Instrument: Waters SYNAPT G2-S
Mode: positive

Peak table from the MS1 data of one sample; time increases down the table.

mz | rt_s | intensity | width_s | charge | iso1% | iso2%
357.066 | 925 | 5.0e2 | 44 | - | - | -
556.439 | 925 | 2.3e2 | 14 | - | - | -
139.123 | 925 | 2.1e2 | 24 | - | - | -
783.137 | 925 | 1.8e2 | 10 | - | - | -
130.159 | 926 | 4.8e2 | 28 | - | - | -
504.103 | 926 | 3.3e2 | 15 | - | - | -
614.165 | 926 | 3.1e2 | 10 | - | - | -
373.183 | 926 | 2.7e2 | 28 | - | - | -
283.175 | 926 | 1.9e2 | 17 | - | - | -
618.348 | 926 | 1.8e2 | 14 | - | - | -
361.031 | 926 | 1.7e2 | 7 | - | - | -
320.292 | 926 | 1.7e2 | 17 | - | - | -
133.063 | 927 | 5.3e2 | 7 | - | - | -
332.973 | 927 | 2.8e2 | 11 | - | - | -
348.328 | 927 | 2.5e2 | 11 | - | - | -
286.309 | 927 | 2.3e2 | 12 | - | - | -
829.258 | 927 | 2.0e2 | 10 | - | - | -
363.371 | 928 | 3.7e2 | 34 | - | - | -
411.137 | 928 | 2.0e2 | 6 | - | - | -
392.245 | 928 | 2.0e2 | 36 | - | - | -
155.069 | 928 | 1.9e2 | 5 | - | - | -
691.592 | 928 | 1.7e2 | 22 | - | - | -
799.237 | 929 | 4.4e2 | 10 | - | - | -
577.124 | 929 | 3.5e2 | 13 | - | - | -
327.199 | 929 | 3.1e2 | 15 | - | - | -
348.321 | 929 | 3.1e2 | 9 | - | - | -
424.198 | 930 | 2.9e2 | 27 | - | - | -
637.304 | 930 | 2.8e2 | 30 | - | - | -
174.090 | 930 | 2.6e2 | 14 | - | - | -
221.081 | 930 | 2.3e2 | 9 | - | - | -
540.156 | 930 | 2.2e2 | 12 | - | - | -
531.524 | 930 | 2.1e2 | 9 | - | - | -
125.070 | 930 | 2.1e2 | 13 | - | - | -
283.048 | 931 | 3.1e2 | 37 | - | - | -
209.165 | 931 | 2.7e2 | 7 | - | - | -
345.152 | 931 | 2.1e2 | 40 | - | - | -
780.144 | 932 | 4.8e2 | 25 | - | - | -
416.028 | 932 | 3.2e2 | 8 | - | - | -
136.062 | 932 | 2.5e2 | 31 | - | - | -
637.465 | 932 | 2.4e2 | 19 | - | - | -
